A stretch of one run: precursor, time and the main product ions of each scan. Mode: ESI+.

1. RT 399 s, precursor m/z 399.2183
340.3539   100%
233.1368   14%
147.1123   14%
314.3419   14%
335.2574   14%
177.1321   14%
169.1530   13%
190.9682   13%
192.9557   12%
366.1481   12%
107.0742   12%
129.0861   12%
229.9641   12%
339.2166   11%
380.3965   11%
261.1469   11%
384.3831   11%
93.0591   11%
247.2420   11%
272.7411   11%
158.9997   10%
336.2308   10%
179.0623   10%
382.3140   10%
273.2112   10%
354.3220   10%
383.3123   10%
385.3874   10%
183.0135   10%
299.3123   10%
313.2000   10%
284.2784   9%
311.1963   9%
200.1997   9%
318.1595   9%
199.0865   8%

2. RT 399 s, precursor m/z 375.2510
125.0509   100%
176.9415   100%
202.0393   97%
350.2490   95%
319.3067   86%
154.0526   84%
327.3379   81%
231.1785   78%
312.3169   74%
341.2547   74%
354.1345   74%
301.9132   72%
326.3496   60%
120.1582   57%
144.9553   55%
357.0571   55%
119.0051   31%
192.1716   22%
236.2702   21%

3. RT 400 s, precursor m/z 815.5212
815.5132   100%
185.0783   51%
184.0666   50%
498.1837   49%
407.1480   45%
628.2925   45%
201.1185   42%
526.3149   41%
757.5052   40%
343.1832   39%
486.1521   38%
697.9442   38%
488.2336   37%
421.2422   35%
512.8464   35%
614.2441   35%
639.3870   34%
645.8779   34%
555.3032   32%
767.9834   32%
422.2718   31%
795.5511   30%
136.0722   29%
272.9383   29%
504.3082   29%
770.9967   29%
392.2329   29%
373.1941   28%
455.9133   28%
506.2760   27%
253.1329   26%
366.1443   26%
455.2975   26%
751.3085   26%
437.2179   26%
488.3039   26%

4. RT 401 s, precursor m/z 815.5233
184.0647   100%
374.2632   71%
629.5515   69%
438.3417   58%
328.2275   52%
430.1990   50%
265.0580   49%
536.1368   49%
477.2270   48%
354.2018   46%
357.3202   45%
757.5270   45%
415.2772   44%
799.4388   44%
178.1158   43%
497.2736   41%
628.5467   41%
347.1937   40%
510.2858   40%
399.2123   39%
812.5992   39%
284.3320   38%
314.2712   38%
523.3340   38%
638.3207   37%
794.5355   37%
202.0732   35%
417.2011   35%
678.2332   34%
813.3253   34%
156.9753   33%
508.2699   32%
764.5027   32%
443.3125   30%
360.9548   26%
697.3502   26%

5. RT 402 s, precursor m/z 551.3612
184.0686   100%
104.1008   50%
533.3845   39%
184.0323   27%
111.0406   27%
432.6992   25%
548.3954   25%
495.2350   24%
210.1275   24%
168.0963   24%
461.2915   23%
258.1110   22%
327.2010   22%
480.2459   22%
161.9827   21%
478.2358   21%
549.1830   21%
195.1034   21%
532.3561   21%
332.8864   21%
355.0523   21%
256.1935   20%
262.9149   20%
365.2958   20%
404.7708   20%
447.2126   20%
461.2379   20%
375.2338   19%
185.0732   19%
249.2104   19%
392.8714   19%
417.1849   19%
194.0461   19%
352.9224   19%
461.2655   19%
102.9174   18%

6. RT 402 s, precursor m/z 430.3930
311.2912   100%
312.2957   34%
174.1432   16%
313.2986   13%
311.1787   9%
243.1018   7%
179.9980   6%
295.1824   6%
213.0533   6%
115.9986   6%
109.0931   6%
264.1551   6%
180.9736   6%
95.0756   6%
98.9617   6%
148.1127   6%
382.8488   6%
330.1913   5%
369.1808   5%
255.7924   5%
311.1366   5%
328.2672   5%
331.2032   5%
180.1796   5%
192.9473   5%
313.2042   5%
350.2700   5%
340.2226   5%
308.1642   5%
342.0305   5%
46.9529   4%
97.0569   4%
118.9117   4%
428.4018   4%
430.3917   4%
311.8072   4%

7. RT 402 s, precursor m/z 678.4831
291.2272   100%
133.0794   88%
353.2624   88%
247.2007   63%
289.2491   39%
349.1720   39%
191.0974   38%
177.1052   35%
165.0892   31%
166.1672   30%
193.1132   30%
221.1366   29%
366.2470   29%
247.1700   28%
346.2639   28%
273.2213   27%
279.1492   26%
149.0901   25%
145.0559   25%
248.2033   25%
368.2105   24%
395.2529   24%
399.2102   24%
121.0584   24%
349.2654   24%
313.1843   23%
353.2103   23%
317.1205   23%
661.4561   23%
226.9479   21%
400.2272   21%
335.2622   20%
636.0909   20%
637.3008   20%
305.0637   20%
581.2453   20%

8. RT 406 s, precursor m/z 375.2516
375.2481   100%
158.1142   36%
154.9380   30%
313.2917   30%
115.9708   28%
209.0446   26%
157.0926   25%
249.1007   24%
124.1116   23%
145.0968   22%
363.0825   22%
228.9696   21%
267.1581   21%
338.8444   21%
57.9870   20%
112.9842   20%
192.9806   20%
307.1420   20%
119.0113   18%
239.9944   17%
244.1702   17%
311.2841   16%
295.2031   15%
360.2901   15%
254.8293   15%
255.0994   15%
144.0824   14%
312.2854   11%
353.1955   6%
357.1851   6%

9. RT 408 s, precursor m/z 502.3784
341.3042   100%
291.2285   90%
247.2020   82%
461.2606   78%
121.0574   66%
120.9599   60%
133.0777   59%
200.1974   51%
177.1055   47%
502.3730   47%
462.2565   45%
248.2189   43%
136.0721   41%
456.3125   41%
116.0993   40%
178.1131   40%
201.1946   39%
48.9480   37%
165.0908   32%
478.3489   32%
349.0311   32%
352.0782   31%
481.1858   31%
148.0739   31%
194.9978   31%
230.0274   31%
364.1672   31%
135.0898   30%
147.0661   30%
359.1917   30%
145.9919   29%
247.0605   29%
359.2219   28%
453.2746   28%
353.2663   26%
460.9823   26%

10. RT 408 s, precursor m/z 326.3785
186.2170   100%
93.0629   23%
128.9815   21%
161.0572   21%
285.1780   21%
150.9494   19%
239.0458   19%
159.9180   18%
161.0951   17%
170.2026   17%
222.0827   17%
158.1766   16%
185.1080   16%
231.0847   16%
259.0163   16%
197.0228   15%
201.1579   15%
116.9778   14%
109.0349   12%
187.0621   9%
237.8968   5%
295.7055   4%

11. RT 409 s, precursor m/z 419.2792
419.2762   100%
293.1309   12%
333.1635   5%
171.0602   4%
163.0073   4%
275.7194   4%
294.1354   3%
417.1659   3%
151.0204   3%
185.0756   3%
387.0098   3%
271.1596   3%
340.0318   3%
271.7529   3%
149.0197   3%
158.1066   3%
321.1387   3%
416.3604   3%
127.0299   3%
325.1278   3%
355.1910   3%
148.1710   3%
97.9843   3%
136.9136   3%
283.2595   3%
328.3861   3%
354.2692   3%
387.2290   3%
98.0257   3%
149.1241   3%
265.2459   3%
199.0022   3%
112.0408   3%
373.2401   2%
111.0385   2%
122.0917   2%

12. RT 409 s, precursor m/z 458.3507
247.2129   100%
165.0847   64%
121.0602   59%
291.2204   52%
135.0886   45%
336.8621   43%
91.0451   37%
191.1056   37%
175.1463   36%
331.2188   36%
157.0252   35%
190.1991   35%
400.2683   35%
180.1395   34%
273.7210   34%
133.0835   34%
433.1587   34%
174.1502   33%
272.0088   32%
209.1202   32%
372.0188   32%
189.1578   31%
142.1187   30%
147.1095   30%
217.1530   30%
223.1395   30%
321.2079   30%
237.0843   29%
253.1406   29%
251.0574   29%
261.8707   29%
315.1677   28%
339.1958   28%
340.3364   28%
210.0755   27%
273.1486   27%

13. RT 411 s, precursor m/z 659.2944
659.2849   100%
327.1938   37%
351.0560   37%
405.2071   33%
229.1169   32%
163.1368   31%
548.2601   30%
220.9190   29%
333.2821   29%
578.2737   28%
332.2260   27%
437.9751   27%
165.0790   27%
391.3073   26%
527.3102   26%
177.1081   25%
323.1898   25%
331.2215   25%
515.2368   24%
351.1939   24%
379.2176   24%
531.3061   24%
133.0763   23%
328.1986   23%
288.2132   23%
351.1678   23%
400.2205   23%
413.2524   23%
624.2543   23%
429.2297   22%
488.8050   22%
514.3024   21%
359.1577   20%
378.3271   20%
564.2463   20%
606.5513   20%

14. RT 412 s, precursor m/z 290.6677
231.0030   100%
216.9801   87%
270.1416   84%
268.0796   83%
210.9640   81%
240.0990   80%
247.0855   80%
255.2994   80%
158.0340   77%
170.9301   74%
224.1034   74%
237.9980   71%
254.9879   71%
235.0393   69%
246.9823   69%
124.9908   67%
149.0124   67%
157.8715   63%
232.0081   63%
104.0996   61%
102.9174   57%
180.9495   57%
172.9494   56%
271.1628   56%
114.0568   54%
136.9276   54%
228.9935   51%
278.0964   51%
192.9556   50%

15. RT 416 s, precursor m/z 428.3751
311.2888   100%
312.2932   23%
146.1170   17%
136.9240   15%
131.9654   15%
134.9950   15%
420.1809   15%
137.1255   14%
382.3545   14%
236.0010   14%
306.2219   14%
182.1209   13%
326.8555   13%
184.0673   12%
287.1642   12%
142.9929   12%
318.1664   12%
192.9583   12%
196.1274   12%
254.8259   12%
387.1702   12%
163.1013   11%
377.2559   11%
192.1025   11%
344.1936   11%
228.0821   11%
310.9540   11%
343.9870   10%
231.0574   10%
243.9182   10%
251.0952   10%
285.1645   10%
369.1577   10%
113.9548   10%
345.2094   10%
211.9251   9%

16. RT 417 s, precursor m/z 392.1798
154.9277   100%
136.9164   83%
172.9385   73%
387.1622   27%
80.9278   24%
149.0181   24%
337.1979   24%
125.0330   23%
154.9898   23%
222.0114   22%
233.1154   22%
334.9986   22%
234.9415   22%
264.1129   21%
138.9089   21%
213.0590   20%
139.9073   19%
293.1689   19%
302.9267   19%
93.1108   18%
162.9742   18%
173.9240   18%
190.9573   18%
116.9885   18%
258.0405   16%
313.2033   16%
319.1891   16%
212.8790   15%
289.1968   15%
390.2807   14%
107.0289   14%
191.0588   13%
333.1295   13%
332.1570   12%
342.1996   12%
170.8520   12%

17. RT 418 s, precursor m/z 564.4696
270.2773   100%
321.1991   45%
270.1382   37%
561.3965   34%
322.2166   33%
490.4026   33%
289.2102   32%
366.0639   32%
518.2076   32%
562.4182   31%
104.0954   30%
124.9974   30%
461.2706   30%
481.7049   30%
489.7068   30%
535.2384   30%
442.2320   29%
472.2285   28%
146.1096   27%
450.1959   27%
454.5416   27%
523.3107   27%
306.2460   26%
546.4437   25%
561.1547   25%
508.3985   24%
413.2480   24%
479.2453   24%
561.3897   24%
271.2838   23%
292.7840   23%
323.2146   23%
388.9846   23%
505.0406   23%
221.1170   22%
503.2850   22%

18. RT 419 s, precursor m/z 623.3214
283.0127   100%
443.2528   54%
265.0055   50%
341.2996   47%
203.0490   31%
357.0531   24%
461.2580   17%
337.0117   16%
304.2718   14%
363.2944   14%
381.2974   14%
155.9797   14%
424.8798   13%
190.9433   13%
133.0808   13%
424.4247   13%
188.9307   12%
119.0788   12%
127.0657   12%
276.2349   12%
293.1621   12%
341.1736   12%
342.3050   12%
177.9906   12%
94.0482   12%
121.0890   12%
187.0757   12%
605.3190   12%
284.0200   11%
312.1831   11%
328.2057   11%
343.1903   11%
176.9897   11%
345.0763   11%
212.2322   11%
269.8735   11%

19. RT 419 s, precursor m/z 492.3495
320.3308   100%
338.3346   91%
321.3284   45%
321.2577   37%
339.3203   33%
340.3435   31%
289.1055   31%
215.0588   30%
155.0045   29%
392.1302   29%
209.2055   28%
259.2596   27%
264.2649   27%
343.1793   27%
490.3764   27%
147.0443   25%
317.8860   25%
445.3051   24%
244.1451   23%
111.1076   23%
293.1689   22%
490.3368   21%
98.0887   20%
423.0527   20%
447.2628   20%
339.3453   19%
354.3477   19%
331.2150   19%
353.1802   19%
449.2004   18%
142.0215   18%
418.3142   18%
123.0034   17%
340.1564   16%
471.1614   16%
165.0840   16%

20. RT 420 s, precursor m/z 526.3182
341.3022   100%
184.0683   32%
524.3810   32%
330.0356   24%
342.3065   23%
459.2325   23%
309.0588   22%
442.0941   22%
152.9064   21%
333.1368   19%
155.0033   19%
413.1673   18%
432.2397   18%
440.6605   18%
104.0975   18%
173.0150   18%
185.0674   18%
198.0714   18%
263.1567   17%
339.2726   17%
207.0614   16%
174.0395   16%
65.0699   15%
322.8894   15%
207.1358   15%
355.3146   15%
283.1957   14%
205.8807   14%
339.1514   14%
447.2713   14%
523.3065   14%
248.1216   13%
285.2989   13%
343.3046   12%
354.3046   12%
375.2298   12%

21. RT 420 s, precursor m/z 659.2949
340.1557   100%
339.1572   97%
657.0845   72%
327.9318   71%
538.3224   69%
583.2503   69%
527.3009   67%
336.2196   62%
606.7668   62%
87.0555   61%
184.0673   61%
210.8923   60%
322.1855   60%
527.1730   60%
304.2509   58%
616.1484   56%
324.8837   55%
519.5765   55%
283.1053   54%
309.1253   54%
348.2249   54%
464.1376   53%
332.2078   52%
596.2274   52%
341.1662   49%
213.1026   48%
535.3768   48%
247.2355   47%
263.1212   47%
349.1797   47%
313.1787   46%
367.2003   46%
456.3293   46%
234.9690   45%
242.9838   45%
319.7404   45%

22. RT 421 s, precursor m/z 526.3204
341.2986   100%
155.0041   68%
354.2899   55%
498.4809   32%
203.0812   31%
294.6868   29%
450.1708   28%
297.2505   27%
339.1920   27%
111.1097   26%
173.0147   26%
460.1367   26%
319.1821   25%
184.0702   25%
342.3054   24%
349.0087   24%
463.9514   24%
177.1055   24%
271.2742   23%
207.0585   23%
260.9345   22%
343.3030   22%
431.1650   22%
269.9911   21%
289.0311   21%
436.2820   21%
467.2054   21%
314.1794   20%
329.2374   20%
294.3078   20%
315.0299   20%
339.1554   20%
228.2264   19%
173.0723   19%
345.2907   19%
104.0975   17%

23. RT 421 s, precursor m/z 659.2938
115.1131   100%
133.0747   100%
410.7122   98%
366.3496   97%
339.2287   94%
279.1690   91%
606.6050   91%
240.9196   89%
379.9036   89%
200.1376   87%
349.1723   87%
463.1418   87%
573.3563   87%
426.8834   86%
323.1827   84%
525.1467   81%
600.3979   80%
195.1255   77%
505.1660   77%
350.1879   75%
302.2208   73%
418.7995   73%
583.2455   73%
363.2868   72%
451.2056   72%
578.3311   72%
219.1070   70%
251.0542   70%
389.3576   70%
455.1529   70%
605.6254   70%
127.1241   69%
360.8450   69%
478.3313   67%
339.1591   66%
411.2245   66%

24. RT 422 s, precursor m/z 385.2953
301.2289   100%
187.9393   79%
333.1367   79%
101.9408   74%
326.3053   74%
154.9230   72%
359.0181   71%
140.9683   67%
274.9170   67%
368.2866   66%
221.1053   64%
368.3897   64%
263.0986   63%
369.1569   63%
307.1137   61%
147.1119   59%
199.1452   58%
174.9488   57%
306.8871   57%
176.1060   54%
232.1201   53%
313.1963   53%
173.0540   51%
341.2316   47%
163.1393   46%
194.9366   46%
245.1066   45%
247.3106   45%
289.0683   45%
136.9158   41%
317.1734   38%

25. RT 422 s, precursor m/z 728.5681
184.0663   100%
337.2695   85%
338.2703   44%
399.2184   38%
668.5063   36%
589.5533   36%
397.3002   32%
501.2562   31%
590.5562   31%
482.0850   28%
392.2926   27%
180.0459   26%
163.1698   26%
159.0034   25%
141.1148   24%
339.2782   24%
343.2050   24%
425.1873   24%
187.0865   24%
308.2933   24%
431.2847   24%
643.2609   24%
104.0671   23%
339.1480   23%
349.1648   23%
112.0597   23%
400.2252   23%
220.9367   22%
294.3249   22%
491.9328   22%
205.1220   22%
588.5330   22%
599.4672   22%
314.1829   21%
401.2000   21%
683.5020   21%

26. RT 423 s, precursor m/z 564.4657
564.4604   100%
271.2750   32%
321.1997   25%
270.2808   23%
478.3315   20%
511.2929   18%
432.2689   18%
483.4229   18%
159.1364   17%
519.9079   17%
104.0975   17%
331.2115   17%
402.0974   17%
105.1007   17%
350.2290   17%
546.4468   16%
424.1790   16%
322.2035   15%
480.9850   15%
534.8661   15%
271.3005   15%
411.7977   15%
261.1243   14%
133.0832   14%
163.1420   14%
184.0647   14%
482.2556   14%
493.0324   14%
203.1040   14%
237.0689   14%
311.2523   14%
422.2676   14%
430.1783   14%
433.1959   14%
221.1085   13%
371.1636   13%

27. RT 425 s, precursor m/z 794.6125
184.0683   100%
399.2139   24%
224.1301   14%
201.1041   12%
511.3286   12%
173.1639   12%
367.9278   11%
499.2228   11%
207.9986   11%
438.1998   11%
504.3345   11%
145.1756   10%
371.1557   10%
415.2485   10%
185.0743   10%
435.1731   10%
661.2781   10%
309.1427   10%
353.2858   10%
554.3326   10%
610.5264   10%
792.4557   10%
739.7698   9%
747.5009   9%
501.1762   9%
502.6605   9%
184.1941   9%
401.2079   9%
579.2882   9%
157.9439   8%
299.0023   8%
399.2417   8%
421.2336   8%
104.0975   8%
239.1226   8%
463.2402   8%

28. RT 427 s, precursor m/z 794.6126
184.0668   100%
399.2049   22%
415.1918   15%
359.2668   12%
419.2571   11%
161.0571   10%
101.0647   10%
352.8847   10%
400.2480   9%
792.6348   9%
391.1929   9%
413.2682   9%
457.2476   9%
185.0727   9%
420.3356   9%
417.2169   8%
299.1433   8%
421.2307   8%
513.2603   8%
353.2622   8%
653.9058   8%
177.0471   8%
430.1449   8%
514.1035   8%
656.5845   8%
765.2117   8%
395.2881   7%
471.4462   7%
651.1157   7%
791.5093   7%
177.1106   7%
483.2474   7%
511.8279   7%
399.2575   7%
597.7875   7%
612.5138   7%

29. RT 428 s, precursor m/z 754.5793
363.2817   100%
399.2138   61%
184.0668   51%
364.2898   48%
614.5774   45%
400.2176   39%
562.6735   33%
418.3029   32%
401.2160   28%
605.3953   27%
453.2533   25%
361.1663   24%
405.0508   22%
438.1915   22%
146.9752   22%
164.9026   21%
309.1358   21%
493.2620   21%
613.5742   21%
710.1431   21%
752.4645   21%
313.1751   20%
376.2363   20%
506.8577   20%
353.2662   19%
555.1340   19%
698.5167   19%
312.3202   19%
338.2876   19%
339.2822   19%
438.8539   19%
337.2734   18%
387.1662   18%
149.1265   18%
415.2850   17%
430.2937   17%

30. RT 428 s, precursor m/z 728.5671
399.2134   100%
184.0659   65%
313.1796   56%
589.5527   46%
337.2717   40%
159.0034   28%
440.1761   23%
244.1513   22%
340.2885   18%
307.2881   17%
661.2884   17%
95.0775   17%
588.8275   16%
399.7747   16%
691.3995   16%
202.1127   16%
402.2209   16%
401.2141   15%
591.5458   15%
237.2190   14%
400.2229   14%
458.3503   14%
666.4882   14%
399.0033   14%
555.8467   14%
107.9613   14%
264.2035   13%
275.2635   13%
392.2975   13%
725.5410   13%
154.1637   13%
350.1842   13%
164.0020   12%
478.3269   12%
527.3557   12%
315.1852   12%

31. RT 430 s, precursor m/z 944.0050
309.1214   100%
553.8032   57%
464.3326   49%
135.0389   45%
413.3774   43%
421.0130   43%
227.1605   42%
104.1036   41%
659.2787   40%
399.2019   39%
851.4178   37%
509.0860   35%
768.5118   35%
364.9798   34%
783.5645   34%
839.4780   34%
437.3796   32%
553.2509   32%
832.5808   32%
799.4549   31%
631.8774   30%
349.1684   28%
673.0457   28%
385.2580   27%
516.4926   26%
899.4174   26%
270.9759   25%
857.0931   25%
309.2196   24%
559.1394   21%
734.4869   21%
620.2687   21%
928.1214   20%
712.0103   19%
585.8138   17%
589.1942   17%

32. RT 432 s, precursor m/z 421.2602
313.2011   100%
377.2827   64%
155.0790   62%
321.2004   60%
311.1432   58%
379.8763   58%
331.6567   57%
153.0516   54%
133.0945   52%
228.9753   52%
398.2683   51%
140.9139   50%
308.0696   50%
365.1433   50%
149.0341   48%
263.0659   45%
293.1347   45%
356.9664   45%
360.1649   45%
339.2243   44%
163.0071   43%
299.1880   43%
387.1386   43%
121.0933   42%
251.1455   42%
341.2285   42%
418.3475   42%
170.9612   41%
295.1889   41%
401.1720   40%
124.9929   39%
135.1105   39%
364.2011   39%
171.0627   37%
334.9699   36%
250.1407   35%

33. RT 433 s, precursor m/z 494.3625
322.3445   100%
323.3516   28%
420.3171   25%
341.3562   23%
340.3524   21%
320.3314   19%
477.3521   18%
135.1106   15%
321.3319   15%
341.2396   15%
45.9345   15%
256.9295   15%
104.1015   15%
210.9616   15%
269.9355   15%
307.0788   15%
155.0047   14%
312.9427   14%
474.3321   14%
266.0986   13%
279.1257   13%
338.3314   12%
389.2358   12%
473.1802   12%
278.6938   12%
332.2259   12%
334.0961   12%
270.8876   12%
126.0473   11%
318.1946   11%
143.1428   11%
310.3437   11%
320.1958   11%
433.1667   11%
233.0759   9%
325.3716   9%

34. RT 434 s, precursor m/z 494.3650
322.3451   100%
340.3521   44%
248.1247   35%
404.1222   34%
285.2719   33%
279.1157   32%
420.3533   32%
155.0027   31%
240.1266   31%
296.3352   31%
398.9158   31%
376.1937   30%
420.3280   30%
52.9308   28%
354.1304   28%
435.1730   28%
476.3533   27%
175.1067   27%
341.3498   27%
264.8117   26%
335.7126   26%
433.2507   25%
402.0452   24%
184.0753   24%
208.9235   24%
323.3434   23%
434.2646   23%
162.9360   22%
185.0727   22%
381.1764   22%
204.9795   21%
220.9218   21%
324.3495   21%
378.1759   21%
122.0959   20%
436.3982   19%

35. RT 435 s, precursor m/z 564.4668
564.4597   100%
270.2747   97%
508.3963   51%
562.4120   49%
104.1008   47%
310.1555   38%
46.0343   36%
505.3447   35%
425.8685   34%
101.9206   34%
402.2925   34%
562.3468   34%
516.4113   33%
561.3985   33%
562.8716   31%
159.1363   31%
274.1588   31%
331.2221   31%
450.3184   30%
561.3387   29%
501.3543   29%
298.3009   28%
320.9331   28%
466.3584   27%
128.0972   27%
184.0699   27%
337.1978   27%
527.0129   26%
264.1322   25%
523.2061   25%
167.9724   24%
176.9889   24%
421.7482   24%
507.3952   24%
527.0723   24%
247.0509   23%

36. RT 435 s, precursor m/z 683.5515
354.2684   100%
353.2644   97%
296.2632   22%
666.8919   22%
449.2087   21%
522.3282   21%
400.2679   21%
613.3463   19%
319.2495   18%
393.2260   18%
508.3502   18%
293.1245   17%
351.9995   17%
562.3477   17%
482.1460   16%
303.0617   16%
380.1672   16%
495.4027   16%
306.7894   15%
622.1282   15%
457.1242   15%
400.2202   15%
561.2490   15%
632.6128   15%
153.1746   14%
379.1825   14%
413.2238   14%
133.0578   14%
156.8605   14%
669.3243   14%
276.0628   13%
280.2536   13%
350.2957   13%
375.2296   13%
604.5388   13%
359.2518   13%

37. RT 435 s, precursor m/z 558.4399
558.4369   100%
386.9782   58%
495.2345   58%
461.2554   53%
529.3694   53%
104.1001   48%
311.1994   48%
251.0856   47%
285.9948   47%
437.0884   47%
465.5295   47%
288.9156   46%
355.2394   46%
187.1219   45%
421.3724   45%
297.0274   44%
501.8311   44%
515.3252   44%
331.2184   42%
437.2506   42%
251.1960   42%
175.0698   41%
256.2534   41%
432.2106   41%
231.1299   40%
342.4203   39%
361.9039   39%
385.0550   39%
300.0766   37%
375.6884   37%
423.8386   36%
492.3078   34%
504.3389   34%
556.3297   34%
284.9393   33%
475.2120   33%

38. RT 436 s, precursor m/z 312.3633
312.3595   100%
105.0639   28%
215.0295   28%
286.8298   27%
161.8357   26%
285.1845   25%
215.0529   22%
284.2886   21%
161.1025   20%
175.1040   20%
211.0916   20%
247.1103   20%
227.1785   19%
298.1428   19%
113.9887   19%
296.1194   17%
184.0699   15%
299.9456   15%
296.2838   14%
71.9214   11%
296.3283   6%

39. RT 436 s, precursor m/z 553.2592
553.2567   100%
443.0021   30%
127.0679   26%
265.1744   26%
297.2434   25%
302.2483   25%
516.4022   25%
495.2211   24%
184.0672   24%
233.0667   24%
313.1996   23%
295.1342   22%
339.2212   21%
437.2048   21%
341.1844   21%
409.3423   21%
444.1796   20%
464.3498   20%
466.1822   19%
457.1497   19%
490.3630   19%
515.9230   19%
332.9769   18%
386.2857   18%
529.3536   18%
550.8575   18%
155.0121   18%
419.1812   18%
485.2833   18%
321.2003   17%
361.0905   17%
477.3482   17%
419.2676   17%
454.9235   17%
486.2611   17%
231.1510   16%

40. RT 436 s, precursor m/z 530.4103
228.2298   100%
291.2371   32%
100.9507   32%
161.0520   29%
207.0985   27%
229.2252   26%
364.2201   26%
365.1889   26%
528.2879   25%
263.1307   24%
382.9497   24%
391.0473   24%
184.0645   24%
431.2432   24%
165.0124   23%
386.4771   23%
97.0451   22%
337.1978   22%
438.4204   22%
452.2963   21%
416.8351   21%
339.2212   20%
271.0218   19%
467.3513   19%
222.0380   18%
477.2134   18%
519.2589   18%
528.3610   16%
464.3326   15%
331.2184   13%
462.3669   11%
297.1920   11%
525.7895   11%
205.0393   8%
346.7894   8%
477.9395   7%

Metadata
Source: Homo sapiens
MS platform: maXis
This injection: clinical group: cystic fibrosis; material: sputum; extract: ethyl acetate then methanol
Project: Old Sputum Longitudinal
